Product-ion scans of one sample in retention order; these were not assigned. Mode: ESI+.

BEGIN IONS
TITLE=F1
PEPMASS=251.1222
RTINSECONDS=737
237.225 43
237.216 40
227.142 73
227.133 67
207.039 43
207.030 67
196.138 43
196.129 90
196.120 83
195.152 52
181.095 48
181.087 58
149.026 45
149.019 43
147.041 62
147.033 67
143.094 58
143.086 48
133.102 55
133.095 62
128.959 58
128.951 58
119.087 65
119.080 90
119.073 60
119.039 58
119.032 48
98.018 45
98.011 100
98.005 98
END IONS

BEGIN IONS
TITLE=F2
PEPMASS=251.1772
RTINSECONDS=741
211.153 83
194.106 77
171.043 57
165.058 69
161.092 69
158.107 74
157.087 89
147.071 91
145.106 60
141.050 69
138.124 69
131.073 71
130.072 71
120.066 94
109.018 83
103.132 100
102.134 94
END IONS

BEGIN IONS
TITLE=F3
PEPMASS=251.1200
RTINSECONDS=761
240.031 58
189.979 94
189.061 71
177.067 74
175.070 81
173.025 97
158.979 97
137.081 68
115.054 87
109.031 97
105.043 100
102.128 90
END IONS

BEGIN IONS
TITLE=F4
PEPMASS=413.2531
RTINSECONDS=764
411.753 60
411.676 100
410.478 38
410.465 53
410.452 67
410.439 46
284.173 40
284.162 34
241.056 29
241.046 35
241.036 29
190.101 36
190.093 35
169.096 52
169.088 58
161.092 30
139.073 27
133.102 37
133.095 56
133.087 50
133.080 27
123.120 28
123.113 45
123.105 29
121.070 27
121.063 37
114.088 40
114.082 43
109.104 27
107.090 42
107.083 59
107.077 43
107.070 28
95.091 43
95.085 51
95.079 37
END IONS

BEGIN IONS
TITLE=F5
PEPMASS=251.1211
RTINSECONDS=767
155.895 25
138.124 29
128.051 48
102.128 100
97.114 18
97.108 52
97.102 66
97.095 38
END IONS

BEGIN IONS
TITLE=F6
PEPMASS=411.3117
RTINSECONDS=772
411.315 100
286.189 26
269.184 31
268.174 77
223.140 25
189.122 26
183.109 31
175.112 29
173.100 34
159.107 30
155.080 52
145.099 29
145.068 34
133.095 37
125.129 34
107.083 63
97.102 26
97.070 31
97.064 61
97.058 57
95.091 31
95.085 45
95.079 36
END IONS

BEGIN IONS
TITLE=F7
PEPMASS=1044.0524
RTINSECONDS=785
942.314 61
942.197 100
942.158 96
649.833 19
411.753 32
411.676 29
355.048 20
325.246 27
307.234 17
305.255 21
284.237 30
283.242 65
281.226 41
225.022 20
168.090 18
147.118 25
135.117 84
107.057 18
END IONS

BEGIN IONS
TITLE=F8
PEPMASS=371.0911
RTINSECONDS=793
368.407 100
284.998 61
282.046 68
267.998 58
266.990 74
266.928 76
149.034 61
123.112 87
121.063 100
102.128 100
97.102 55
97.095 42
END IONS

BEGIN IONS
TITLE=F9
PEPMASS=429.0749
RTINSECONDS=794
424.492 26
413.365 23
412.372 47
411.753 63
411.676 100
411.353 66
369.310 27
331.275 41
185.126 45
179.101 32
159.115 32
149.135 38
147.148 27
123.105 23
109.104 55
97.052 23
95.091 32
95.085 42
END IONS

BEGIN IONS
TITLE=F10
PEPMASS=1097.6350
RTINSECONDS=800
1097.633 100
1066.609 14
1065.634 14
942.314 42
942.197 60
649.962 14
649.833 15
411.753 22
411.676 24
END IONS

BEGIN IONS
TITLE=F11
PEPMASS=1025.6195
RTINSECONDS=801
1021.972 10
942.314 61
942.275 30
942.197 100
942.177 17
942.158 94
789.227 10
730.862 10
661.411 10
649.962 24
649.865 20
649.833 20
601.393 12
585.212 10
506.346 9
497.284 11
497.270 11
430.177 10
416.017 12
411.753 34
411.676 34
409.257 10
409.244 13
408.756 10
403.202 10
402.960 11
355.084 15
355.072 17
324.239 10
309.263 10
273.221 10
133.087 11
117.093 9
115.074 13
115.067 10
107.077 11
END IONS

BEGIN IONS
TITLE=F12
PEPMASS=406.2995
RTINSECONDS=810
406.294 100
362.265 28
324.262 40
280.151 25
253.154 25
244.122 18
236.131 19
224.137 18
216.138 18
170.089 17
169.105 22
145.099 22
133.095 20
130.159 25
129.067 19
102.128 19
END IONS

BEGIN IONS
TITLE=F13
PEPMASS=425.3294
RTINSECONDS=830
411.753 45
411.727 14
411.676 100
411.663 24
395.271 18
395.258 14
384.200 17
384.188 21
233.174 24
233.164 22
227.037 17
227.027 19
226.129 22
226.119 22
213.132 16
213.123 15
135.066 15
135.058 17
113.066 19
113.060 28
113.053 20
110.929 15
110.922 22
109.104 18
109.097 26
109.091 16
97.083 20
97.077 29
97.070 30
97.064 31
97.058 24
95.091 20
95.085 33
95.079 28
END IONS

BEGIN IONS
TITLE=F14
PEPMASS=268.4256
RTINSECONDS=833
227.861 26
155.879 26
131.080 62
130.158 74
124.101 100
106.906 55
98.988 23
98.982 36
98.976 21
END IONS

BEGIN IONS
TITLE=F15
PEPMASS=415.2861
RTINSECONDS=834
411.753 68
411.727 25
411.676 100
270.979 21
243.032 31
241.026 18
176.999 22
158.979 87
122.100 18
102.115 29
END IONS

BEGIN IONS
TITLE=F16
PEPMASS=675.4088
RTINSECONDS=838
649.962 65
649.930 27
649.865 46
649.833 100
580.367 27
411.753 58
411.676 73
341.021 30
341.009 24
327.173 28
327.161 38
327.150 24
324.284 40
324.273 43
323.290 25
321.227 28
285.931 26
282.260 31
282.249 26
279.227 32
279.216 24
199.129 24
189.113 33
189.104 27
172.083 27
143.109 33
139.141 26
133.102 27
133.095 34
102.115 25
99.083 25
END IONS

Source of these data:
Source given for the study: Fungi
MS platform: micrOTOF
Preparation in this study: Crude extracts of fungal pure cultures analysed by UPLC-HR-ESI-MS/MS on a micrOTOF instrument.
Run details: setting: root endosphere of plants, Europe; method: UPLC-HR-ESI-MS/MS micrOTOF; material: crude extract of pure culture
Dataset: Metabolomics-based chemotaxonomy of root endophytic fungi - UPLC-HR-ESI-MS/MS dataset
Accession: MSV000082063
